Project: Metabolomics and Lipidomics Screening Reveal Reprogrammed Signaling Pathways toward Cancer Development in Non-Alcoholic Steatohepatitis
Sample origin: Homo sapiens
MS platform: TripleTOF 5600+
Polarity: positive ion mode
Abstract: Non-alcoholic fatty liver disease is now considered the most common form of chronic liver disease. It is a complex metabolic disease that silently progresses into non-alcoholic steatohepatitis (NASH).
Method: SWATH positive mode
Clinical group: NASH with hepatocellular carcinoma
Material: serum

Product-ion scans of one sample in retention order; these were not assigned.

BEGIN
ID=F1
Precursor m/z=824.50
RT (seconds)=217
112.894|701
114.893|425
204.062|437
221.078|586
242.026|408
257.990|635
355.061|579
356.082|373
357.048|494
523.467|951
537.484|908
549.495|714
551.492|818
552.490|718
565.493|783
577.500|419
579.540|629
580.548|419
593.511|424
764.843|482
766.625|482
802.641|560
807.621|495
811.740|372
813.600|373
814.636|497
822.719|999
822.936|625
END

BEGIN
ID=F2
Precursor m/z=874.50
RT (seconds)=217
112.894|209
219.030|210
226.045|214
242.018|306
257.988|288
577.505|341
578.500|256
579.532|647
701.825|471
712.709|380
747.724|389
759.836|392
767.873|295
797.814|301
820.705|305
820.972|305
850.735|311
851.721|830
853.803|415
856.780|208
857.897|416
860.745|417
861.735|626
863.728|418
864.805|999
868.747|838
872.939|476
872.974|210
END

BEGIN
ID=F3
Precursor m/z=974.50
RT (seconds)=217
96.920|40
112.895|779
114.895|240
116.890|175
175.000|54
220.032|181
242.018|539
243.026|378
257.990|163
429.100|588
649.752|309
839.900|469
841.583|352
865.574|476
875.236|359
883.558|481
889.090|482
898.865|121
920.683|368
924.792|123
937.639|619
953.808|999
959.140|250
965.782|502
END

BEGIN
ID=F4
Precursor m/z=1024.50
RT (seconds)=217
96.918|39
112.896|231
114.889|253
116.897|42
242.014|153
257.994|126
816.382|112
821.656|225
845.668|342
846.333|114
866.626|346
879.599|465
918.794|238
923.826|238
950.522|121
972.192|489
999.545|372
1004.543|373
1012.661|374
1014.738|999
1019.571|500
END

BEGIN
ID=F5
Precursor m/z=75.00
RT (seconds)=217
51.021|32
53.001|136
53.038|44
54.005|33
55.018|28
55.054|109
56.048|93
57.034|28
57.055|71
58.067|38
59.049|999
60.043|419
60.078|23
61.037|320
65.038|73
69.043|181
69.068|50
70.064|76
72.080|35
73.065|23
END

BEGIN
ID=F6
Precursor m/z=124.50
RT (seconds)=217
55.054|93
56.050|172
57.058|114
58.065|633
59.049|153
59.071|207
65.038|177
67.052|72
69.069|315
70.065|235
73.064|111
77.038|184
79.055|72
81.070|84
84.045|187
84.081|121
86.095|999
91.055|275
92.056|65
94.039|73
107.049|61
110.034|120
114.066|122
116.069|67
118.087|994
119.038|249
119.088|74
121.033|95
END

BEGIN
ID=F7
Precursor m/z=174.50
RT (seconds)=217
65.037|56
70.064|89
77.037|133
84.079|47
91.053|503
92.056|51
95.048|234
103.043|69
107.047|97
118.085|61
119.049|458
120.053|64
123.043|546
124.046|44
126.028|44
136.075|999
137.077|132
141.041|57
147.044|205
149.021|90
152.009|53
157.097|75
162.111|174
163.039|40
163.114|41
165.054|444
166.058|80
169.034|204
END

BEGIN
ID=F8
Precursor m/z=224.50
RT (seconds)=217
57.070|158
70.066|267
91.054|160
111.117|196
116.067|134
128.062|135
129.070|227
135.118|134
136.078|134
142.087|496
144.100|138
149.025|560
159.068|211
161.097|140
165.057|171
169.035|209
177.128|211
182.081|155
203.052|343
203.141|164
204.064|524
205.160|999
206.161|211
207.035|152
209.158|133
217.111|186
219.176|377
220.181|468
END

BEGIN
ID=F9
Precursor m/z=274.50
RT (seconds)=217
57.069|33
80.947|25
86.095|27
121.028|38
123.047|25
132.101|56
136.080|24
137.047|70
149.022|999
150.025|152
150.075|121
151.073|27
154.095|103
164.920|39
176.063|25
182.085|23
203.056|24
205.085|64
213.001|25
226.043|130
229.218|32
234.976|22
235.206|35
242.020|26
252.125|26
253.113|22
258.105|42
270.282|39
END

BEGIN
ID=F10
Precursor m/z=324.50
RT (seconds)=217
111.118|141
132.100|249
136.075|274
137.045|473
142.939|225
158.908|250
159.027|384
164.919|547
165.054|337
175.001|226
176.064|379
180.893|272
182.080|640
192.039|230
196.872|149
197.927|409
203.053|486
204.061|473
214.072|134
220.028|136
223.058|130
226.046|999
242.018|308
297.085|236
301.134|255
303.117|143
305.152|128
321.245|147
END

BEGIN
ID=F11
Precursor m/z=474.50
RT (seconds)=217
73.047|131
147.067|343
164.922|108
207.033|324
221.083|398
223.070|98
226.046|287
242.023|126
281.050|217
295.102|233
324.988|196
341.018|999
342.017|398
343.017|285
369.120|385
370.124|130
371.114|135
429.089|885
430.091|274
431.088|222
445.121|884
446.121|646
447.123|262
459.170|255
460.179|127
461.175|97
462.149|172
463.158|97
END

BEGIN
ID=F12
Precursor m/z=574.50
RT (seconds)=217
112.895|334
180.898|424
192.034|365
221.086|641
226.046|999
242.023|801
243.029|257
281.047|331
306.854|434
338.804|363
342.885|397
369.126|765
373.124|381
383.957|585
398.784|526
399.924|265
441.896|277
443.888|277
463.893|856
517.892|300
535.196|304
541.362|306
551.229|428
551.512|543
552.532|387
558.445|311
561.885|312
569.861|314
END

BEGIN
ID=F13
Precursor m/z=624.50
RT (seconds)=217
147.066|61
221.084|181
222.085|58
226.043|112
242.019|71
266.999|98
281.050|101
282.055|41
295.100|53
306.850|51
355.067|638
356.066|278
357.062|154
400.985|59
415.047|50
425.999|60
429.083|50
447.919|52
503.033|44
519.004|51
602.958|87
605.461|55
610.181|999
611.185|473
612.189|330
613.182|168
613.556|40
614.182|68
END

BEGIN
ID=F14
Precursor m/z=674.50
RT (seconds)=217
114.892|123
164.923|118
221.087|251
242.019|226
258.001|246
341.025|340
341.298|141
342.013|141
343.015|199
355.075|520
356.083|144
429.089|999
430.090|318
431.076|126
431.118|158
453.989|130
491.867|135
521.839|139
625.942|114
639.501|154
644.697|270
652.104|155
654.973|117
656.551|117
659.756|156
660.928|117
666.894|157
670.436|158
END

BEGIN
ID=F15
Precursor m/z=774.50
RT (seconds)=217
219.025|223
226.049|154
242.016|297
257.992|176
281.056|172
503.122|244
591.799|297
591.922|165
745.767|371
751.846|186
752.604|299
758.222|999
758.296|262
759.221|736
760.214|714
760.865|187
761.236|473
761.768|187
762.211|493
762.903|225
765.646|227
766.633|207
768.665|171
768.694|188
768.840|188
769.854|301
771.837|209
772.639|264
END

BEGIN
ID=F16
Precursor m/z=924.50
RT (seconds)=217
112.895|453
242.017|239
355.077|507
742.766|419
753.811|317
784.436|323
836.731|333
861.648|451
882.483|457
899.895|231
900.796|692
901.840|346
902.625|231
905.648|463
906.250|696
906.830|231
907.286|695
908.274|291
908.732|701
908.839|463
910.832|812
912.551|348
912.836|878
920.516|466
920.781|467
921.651|350
921.716|233
922.027|999
END

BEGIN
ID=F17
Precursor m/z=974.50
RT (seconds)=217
112.895|527
242.020|465
257.994|482
756.749|546
772.835|414
779.890|555
825.636|285
826.797|999
892.057|297
911.608|300
929.122|303
933.548|455
933.669|455
952.059|306
952.552|153
953.520|919
954.859|307
955.645|307
957.671|768
957.763|461
958.664|461
959.748|154
961.968|308
964.584|462
965.510|617
965.730|617
968.189|309
968.782|463
END

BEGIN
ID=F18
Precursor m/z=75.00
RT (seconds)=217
50.016|22
51.025|45
53.002|162
54.004|30
55.053|97
56.049|86
57.057|97
58.066|56
59.050|999
60.045|359
61.038|393
65.038|53
69.044|107
69.070|34
70.065|73
72.080|24
73.067|24
END

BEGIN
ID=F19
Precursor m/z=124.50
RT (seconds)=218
55.024|81
55.054|105
56.049|139
58.066|840
59.050|92
59.073|207
65.039|125
69.070|301
70.065|220
73.065|81
77.038|125
79.055|74
82.039|68
84.045|182
84.080|161
86.097|917
87.101|104
91.055|243
93.064|65
94.041|60
106.067|67
110.034|140
114.068|96
116.070|62
118.088|999
119.038|279
119.089|90
121.030|73
END

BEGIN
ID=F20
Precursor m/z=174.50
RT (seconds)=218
59.058|59
65.037|51
70.064|77
77.037|101
91.053|383
95.048|178
103.040|46
107.046|64
117.055|42
118.082|81
119.047|488
120.051|67
123.043|551
124.046|67
136.074|999
137.076|154
141.039|97
147.042|255
149.022|89
152.008|46
157.095|113
162.110|211
163.039|52
163.114|46
165.053|556
166.056|116
169.035|228
170.094|41
END

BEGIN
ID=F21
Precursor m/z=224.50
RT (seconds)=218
70.065|283
91.054|137
93.070|140
121.025|126
129.067|281
136.074|232
142.084|420
145.100|266
149.023|638
159.068|342
165.055|356
169.036|228
176.065|160
177.126|160
180.892|132
191.013|203
202.115|147
203.052|396
203.144|151
204.062|324
205.157|999
206.161|220
207.030|176
215.148|154
217.193|155
219.175|392
220.178|479
221.183|127
END

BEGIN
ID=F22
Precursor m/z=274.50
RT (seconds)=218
57.069|31
121.027|38
123.048|23
132.099|56
136.079|22
137.045|85
149.022|999
150.025|133
150.074|134
154.094|123
161.095|25
164.919|28
176.065|27
203.052|34
205.085|70
225.034|22
226.045|105
259.201|21
270.281|25
271.186|27
END

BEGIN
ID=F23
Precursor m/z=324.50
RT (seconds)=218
112.894|187
123.047|188
132.104|317
136.075|280
137.046|582
142.937|438
158.914|206
159.025|295
164.920|444
165.054|383
169.052|205
176.022|225
176.065|676
180.897|284
182.080|936
183.087|168
192.040|186
197.929|271
203.053|476
204.066|528
226.043|999
234.977|188
242.020|419
286.013|216
290.273|270
301.142|315
317.136|166
319.202|374
END

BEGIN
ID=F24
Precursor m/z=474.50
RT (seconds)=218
73.045|90
147.064|263
149.049|119
164.921|100
207.031|188
221.080|258
226.042|330
242.014|133
281.050|270
295.103|179
324.985|118
341.014|884
342.015|304
343.020|163
344.014|90
359.031|93
369.120|254
370.126|137
372.110|82
429.084|646
430.089|254
431.085|139
445.117|999
446.119|212
447.124|215
459.170|183
462.149|140
463.146|92
END

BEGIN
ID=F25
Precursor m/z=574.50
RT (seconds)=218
112.891|420
219.023|357
221.083|339
226.048|595
238.847|419
242.018|923
257.985|390
343.991|391
354.777|397
369.117|290
371.112|348
383.950|533
392.873|361
395.893|453
396.765|420
412.837|370
437.045|762
484.009|530
519.941|687
521.861|416
525.875|313
537.449|419
551.204|321
551.496|637
554.958|999
558.000|323
565.503|435
571.048|436
END

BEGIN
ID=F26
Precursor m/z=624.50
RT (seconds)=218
221.087|85
222.084|45
267.000|46
281.054|82
282.051|82
296.107|45
355.070|652
356.071|318
357.069|208
358.064|96
369.132|47
371.090|54
415.044|45
416.040|41
448.927|51
482.808|44
505.027|45
520.998|74
541.967|66
579.539|44
587.926|78
604.992|50
610.184|999
611.186|414
612.183|339
613.181|182
614.182|90
617.804|70
END

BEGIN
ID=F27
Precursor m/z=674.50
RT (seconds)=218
180.894|312
196.869|545
220.034|402
221.084|501
226.046|292
242.021|605
341.019|812
342.024|359
343.008|624
355.074|999
356.075|365
383.309|703
415.905|396
425.916|293
429.094|750
430.088|323
431.089|563
507.945|405
543.796|419
604.738|252
622.995|256
631.753|322
634.553|259
639.865|260
649.748|262
651.924|262
656.193|263
672.498|302
END

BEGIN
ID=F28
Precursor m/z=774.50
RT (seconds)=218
112.893|188
219.029|162
220.045|450
221.081|124
242.014|313
243.020|104
257.993|203
259.989|108
429.092|139
495.410|318
501.893|112
521.820|153
560.815|158
585.853|245
589.763|122
590.871|163
599.756|123
649.716|256
717.797|134
718.724|179
751.688|253
753.605|459
758.226|486
759.233|999
760.227|697
761.213|536
768.664|556
771.654|186
END

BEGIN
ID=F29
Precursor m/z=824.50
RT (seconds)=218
220.032|491
226.047|440
242.030|999
257.994|650
521.433|583
579.506|526
580.536|351
619.517|363
659.917|374
672.683|715
691.693|383
713.705|487
730.623|394
796.375|720
800.691|412
803.753|310
804.778|310
806.795|414
808.767|415
810.735|628
812.396|416
812.782|519
814.652|416
817.682|313
817.821|417
820.652|418
822.681|316
822.764|946
END

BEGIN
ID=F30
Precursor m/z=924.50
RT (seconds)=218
112.894|371
159.119|152
242.027|118
692.875|317
702.671|160
708.814|320
709.693|241
719.868|162
742.735|164
759.836|332
787.651|253
801.748|341
814.386|172
853.798|352
872.811|445
903.941|181
905.861|181
906.252|181
907.262|683
908.252|635
908.719|181
909.230|817
910.268|999
910.845|272
914.822|91
916.642|273
921.997|274
922.054|91
END

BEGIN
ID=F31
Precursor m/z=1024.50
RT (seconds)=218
112.892|42
114.891|42
220.034|233
242.011|369
819.775|112
899.649|235
943.464|120
966.766|854
983.545|369
984.750|369
985.508|246
991.187|124
998.416|248
1001.752|372
1006.637|373
1008.665|125
1008.800|374
1009.747|499
1011.547|125
1013.320|999
1018.210|500
1020.988|251
1021.692|948
END

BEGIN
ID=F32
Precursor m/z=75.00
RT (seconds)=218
50.018|26
51.025|36
53.002|141
53.039|55
55.054|35
56.049|63
57.058|71
58.064|36
59.051|999
60.009|22
60.045|354
60.081|32
61.037|375
65.037|86
68.048|33
69.044|109
70.067|104
73.064|35
END

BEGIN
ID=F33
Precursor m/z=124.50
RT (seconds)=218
55.053|96
56.049|123
57.054|97
58.065|745
59.049|177
59.072|156
60.046|75
65.037|162
69.069|350
70.065|239
73.065|102
77.037|165
79.054|91
83.053|85
84.045|205
84.080|120
86.096|973
87.099|85
91.054|309
93.066|70
110.033|119
114.068|90
116.072|72
117.064|75
118.086|999
119.036|247
119.089|80
121.031|86
END

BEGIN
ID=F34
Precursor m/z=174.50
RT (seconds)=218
65.037|67
70.064|100
77.037|120
91.053|480
92.056|55
95.048|194
107.047|107
118.081|106
119.047|474
120.052|48
121.064|38
123.042|529
124.047|48
136.074|999
137.077|136
141.039|40
147.042|203
148.047|40
149.022|77
157.097|75
162.111|153
163.038|42
163.112|46
165.053|510
166.057|65
169.035|245
170.093|55
171.111|38
END

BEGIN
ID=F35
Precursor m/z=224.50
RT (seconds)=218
69.069|163
70.064|375
77.038|135
91.052|160
111.115|196
129.067|296
130.073|168
142.083|417
145.103|184
149.023|622
154.076|128
159.063|189
165.056|243
169.038|256
176.062|166
177.057|154
177.127|134
202.119|154
203.053|504
203.141|190
204.058|394
204.145|131
205.157|999
206.159|220
214.087|226
215.139|159
219.174|394
220.182|421
END

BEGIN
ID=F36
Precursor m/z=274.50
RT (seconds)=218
57.069|28
121.028|47
132.101|41
136.078|47
137.045|70
149.022|999
150.026|94
150.075|129
154.095|77
161.096|36
164.921|29
176.065|22
205.087|56
216.035|21
226.044|106
235.203|24
242.015|25
258.111|29
END

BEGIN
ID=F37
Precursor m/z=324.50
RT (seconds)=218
80.946|256
86.095|220
98.982|195
111.117|207
123.044|233
132.100|257
136.077|316
137.046|198
142.939|365
153.016|232
159.026|461
164.919|730
165.057|435
174.999|196
176.065|584
180.890|273
182.080|999
197.932|590
203.056|445
204.062|696
207.033|194
213.004|187
226.044|881
234.987|186
242.020|591
251.001|193
276.093|268
301.138|422
END

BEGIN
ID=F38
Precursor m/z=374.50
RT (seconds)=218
73.046|155
149.024|225
164.923|52
176.066|93
180.896|113
182.082|202
199.924|76
203.056|172
204.064|216
205.071|50
226.045|297
242.020|163
250.969|99
267.000|502
268.004|113
268.990|100
281.049|110
282.064|53
301.152|62
323.903|55
351.930|60
355.073|999
356.073|444
357.065|266
358.072|99
359.081|51
371.108|579
372.106|265
END

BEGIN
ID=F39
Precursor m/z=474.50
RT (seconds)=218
73.046|186
147.064|278
149.042|111
164.920|122
180.893|121
207.031|166
221.083|265
223.070|101
226.044|258
227.052|105
242.017|166
281.050|190
295.099|151
325.982|85
341.017|757
342.017|202
343.021|175
369.121|270
370.125|127
371.121|147
429.088|614
430.090|288
431.087|320
445.119|999
446.119|330
447.113|283
459.167|171
462.148|156
END

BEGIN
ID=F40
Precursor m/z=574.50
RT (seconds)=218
112.894|332
177.159|347
180.902|665
207.027|282
221.081|512
222.092|368
226.047|643
232.884|398
240.845|253
242.021|999
250.961|259
257.993|289
281.054|383
338.814|360
342.888|365
355.075|493
367.985|250
370.877|251
371.109|314
416.890|266
512.788|296
519.867|298
527.786|300
536.575|302
539.897|303
551.215|460
552.257|613
557.716|308
END

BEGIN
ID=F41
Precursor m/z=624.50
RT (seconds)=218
221.086|150
226.049|69
242.017|76
257.995|36
267.000|131
281.052|117
283.053|45
295.101|51
297.077|41
306.867|36
348.956|34
355.068|495
356.071|183
357.061|93
371.095|40
487.068|52
579.525|68
603.895|65
605.910|33
607.187|66
610.184|999
611.180|759
612.174|316
612.242|48
613.191|276
614.170|99
615.195|37
616.186|44
END

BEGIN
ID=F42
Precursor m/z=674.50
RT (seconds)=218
112.894|406
114.891|228
196.868|211
203.055|189
207.036|191
220.040|237
221.084|196
226.044|240
242.020|704
257.992|199
267.000|275
341.018|999
342.020|278
343.013|426
355.066|432
368.884|236
425.947|181
429.092|659
430.088|276
515.824|200
609.770|174
616.824|349
636.501|245
646.958|179
652.256|180
662.263|181
665.698|181
671.834|182
END

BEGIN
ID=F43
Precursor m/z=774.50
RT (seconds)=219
112.897|403
219.034|162
221.083|163
226.052|141
242.021|220
257.993|278
281.054|236
401.935|282
415.035|223
429.098|147
509.411|247
523.864|286
558.792|167
597.792|153
598.690|153
610.992|154
618.962|155
706.833|208
743.852|383
751.870|300
758.215|930
759.234|999
760.218|673
761.200|216
761.244|457
762.215|305
763.571|173
768.672|174
END

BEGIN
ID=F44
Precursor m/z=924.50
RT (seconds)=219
112.893|509
242.016|486
257.989|293
307.206|192
365.914|209
430.066|151
770.666|202
771.325|203
812.272|104
839.638|211
850.805|213
859.718|428
870.659|215
871.235|430
873.708|323
900.726|985
906.239|332
907.243|330
907.279|110
908.750|110
908.903|330
910.717|660
915.578|441
921.515|332
921.688|775
922.002|999
922.617|221
922.836|111
END

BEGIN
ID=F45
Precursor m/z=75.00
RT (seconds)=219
51.022|78
53.001|118
53.039|72
55.052|86
56.048|82
57.056|47
58.066|70
59.049|999
60.043|466
61.038|332
65.038|68
67.053|49
69.044|197
69.068|64
70.063|85
72.081|24
END

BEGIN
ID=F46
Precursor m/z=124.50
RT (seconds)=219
55.021|111
56.050|219
57.057|171
58.065|999
59.050|141
59.072|239
61.037|148
65.040|264
67.053|105
69.070|339
70.066|332
72.080|110
73.064|243
77.039|264
79.054|152
82.040|116
84.045|93
84.080|218
86.096|705
87.098|122
91.055|512
110.034|192
114.065|86
116.071|151
118.086|940
119.039|262
119.089|106
121.029|162
END

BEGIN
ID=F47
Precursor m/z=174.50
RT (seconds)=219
65.037|76
70.064|80
77.037|168
84.080|41
91.053|500
92.057|42
95.047|215
103.040|54
107.048|104
117.063|40
118.067|48
119.049|500
120.053|52
123.043|505
124.046|58
135.043|44
136.014|42
136.075|999
137.078|117
141.041|73
147.044|169
149.022|96
157.098|68
162.113|126
163.040|49
165.055|378
166.058|49
169.036|145
END

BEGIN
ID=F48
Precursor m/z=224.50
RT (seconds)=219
57.070|175
69.070|224
70.065|474
72.081|174
77.038|161
91.055|247
111.116|174
128.059|160
129.071|236
130.079|165
140.999|263
142.087|647
145.104|174
149.024|509
159.067|197
165.057|297
169.037|211
176.067|259
177.055|172
177.129|266
203.052|424
203.144|339
204.062|412
205.159|999
206.163|217
209.155|178
219.175|352
220.184|375
END

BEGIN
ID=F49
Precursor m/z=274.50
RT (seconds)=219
57.070|21
107.085|20
121.029|40
132.101|38
136.081|38
137.044|73
149.023|999
150.025|86
150.077|107
154.095|122
159.028|20
161.098|30
164.922|34
175.112|34
176.064|25
180.893|25
197.113|25
201.047|21
205.087|53
221.018|22
226.045|125
229.216|33
235.202|28
253.209|28
258.110|24
270.277|22
END

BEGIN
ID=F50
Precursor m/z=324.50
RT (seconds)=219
98.984|169
111.118|245
123.045|229
132.100|231
136.075|420
137.045|248
142.939|342
158.912|167
164.922|531
165.056|224
169.057|164
171.138|173
175.000|265
176.069|302
180.895|199
182.083|593
192.039|277
196.871|178
197.935|291
203.055|739
204.062|484
223.069|174
226.048|999
227.052|256
234.976|275
242.019|528
301.155|202
309.266|277
END

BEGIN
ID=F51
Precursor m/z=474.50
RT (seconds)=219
73.047|167
147.066|436
149.052|142
164.922|145
180.894|124
196.872|91
207.033|440
221.086|437
226.047|441
242.022|106
281.052|310
295.099|223
324.988|173
341.020|999
342.019|332
343.015|270
369.124|256
370.120|99
429.092|533
430.088|156
431.086|142
445.118|647
446.125|322
447.109|192
448.117|112
453.394|109
459.170|139
462.155|132
END
